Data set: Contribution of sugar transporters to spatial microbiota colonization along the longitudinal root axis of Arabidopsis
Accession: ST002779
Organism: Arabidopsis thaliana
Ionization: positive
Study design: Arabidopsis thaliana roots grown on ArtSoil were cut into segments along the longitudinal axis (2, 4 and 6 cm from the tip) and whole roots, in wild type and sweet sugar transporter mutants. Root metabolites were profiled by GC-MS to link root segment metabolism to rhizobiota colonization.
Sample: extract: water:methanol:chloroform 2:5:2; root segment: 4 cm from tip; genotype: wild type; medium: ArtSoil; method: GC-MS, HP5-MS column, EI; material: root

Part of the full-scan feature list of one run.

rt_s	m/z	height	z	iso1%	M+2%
878	323.154	4.5e3	-	-	-
878	186.091	4.3e3	-	-	-
878	215.088	4.1e3	-	-	-
878	142.066	4.0e3	-	-	-
878	332.158	3.9e3	-	-	-
878	91.053	3.8e3	1	13	-
878	145.059	3.7e3	-	-	-
878	358.164	3.6e3	1	40	33
878	245.111	3.6e3	-	-	-
878	256.115	3.6e3	-	-	-
878	173.084	3.5e3	-	-	-
878	222.084	3.4e3	-	-	-
878	115.046	3.3e3	-	-	-
878	345.150	3.3e3	-	-	-
878	82.030	3.2e3	-	-	-
878	177.079	3.0e3	-	-	-
878	86.042	3.0e3	-	-	-
878	374.161	9.5e3	1	34	-
878	376.173	6.5e3	1	39	20
878	278.143	5.4e3	-	-	-
878	203.094	5.3e3	-	-	-
878	234.107	5.2e3	-	-	-
878	151.041	5.2e3	-	-	-
878	308.152	4.9e3	-	-	-
878	243.103	4.2e3	-	-	-
878	102.043	4.1e3	-	-	-
878	128.054	3.9e3	-	-	-
878	333.146	3.7e3	-	-	-
878	208.103	3.2e3	-	-	-
879	227.099	3.3e3	-	-	-
880	131.084	3.4e3	-	-	-
880	244.088	6.0e3	-	-	-
880	230.116	4.3e3	-	-	-
881	156.119	1.7e4	-	-	-
881	174.111	1.6e4	1	18	-
881	317.223	5.0e3	1	28	-
881	218.096	4.0e3	-	-	-
881	128.087	3.0e3	-	-	-
882	205.104	2.4e4	-	-	-
882	273.111	6.6e3	1	23	13
882	303.117	9.6e3	1	27	-
883	78.024	6.7e3	-	-	-
883	206.099	7.2e3	-	-	-
883	103.056	7.0e3	-	-	-
883	257.100	4.7e3	-	-	-
883	134.044	4.5e3	-	-	-
883	191.090	2.3e4	1	17	10
883	361.165	1.8e4	1	29	18
883	189.076	1.6e4	1	22	-
883	450.207	1.3e4	1	41	24
883	129.069	1.2e4	-	-	-
883	129.036	9.7e3	-	-	-
883	243.116	8.6e3	-	-	-
883	169.067	8.2e3	-	-	-
883	333.168	8.0e3	-	-	-
883	467.210	7.2e3	1	35	21
883	172.082	6.8e3	-	-	-
883	241.074	6.6e3	-	-	-
883	305.138	6.5e3	-	-	-
883	228.066	6.2e3	-	-	-
883	203.090	5.8e3	-	-	-
883	143.052	5.7e3	-	-	-
883	331.153	5.0e3	-	-	-
883	232.095	4.9e3	-	-	-
883	345.134	4.2e3	1	37	-
883	259.113	3.9e3	-	-	-
883	127.025	3.8e3	-	-	-
883	317.139	3.6e3	-	-	-
883	226.050	3.6e3	-	-	-
883	231.095	3.5e3	-	-	-
883	81.033	3.3e3	-	-	-
883	184.041	3.3e3	-	-	-
883	221.085	3.2e3	-	-	-
883	332.158	3.1e3	-	-	-
883	130.065	3.1e3	-	-	-
883	231.091	4.0e3	-	-	-
884	242.068	3.4e3	-	-	-
885	299.238	7.5e3	1	26	8
885	117.036	1.7e4	1	14	-
886	133.014	3.7e3	-	-	-
886	324.155	5.5e3	1	30	13
886	133.056	7.4e3	-	-	-
887	89.041	9.2e3	-	-	-
887	189.076	8.2e3	-	-	-
887	100.058	3.8e3	-	-	-
887	233.121	3.7e3	-	-	-
887	277.145	3.3e3	-	-	-
887	105.070	3.2e3	-	-	-
887	157.067	2.3e4	1	17	8
887	160.078	2.0e4	-	-	-
887	129.071	1.9e4	-	-	-
887	103.056	1.5e4	1	10	-
887	229.106	9.9e3	-	-	-
887	133.052	6.7e3	-	-	-
887	130.070	5.2e3	-	-	-
887	201.102	5.1e3	-	-	-
887	305.139	4.5e3	-	-	-
887	161.081	4.4e3	-	-	-
887	291.124	3.7e3	-	-	-
887	218.106	9.0e3	-	-	-
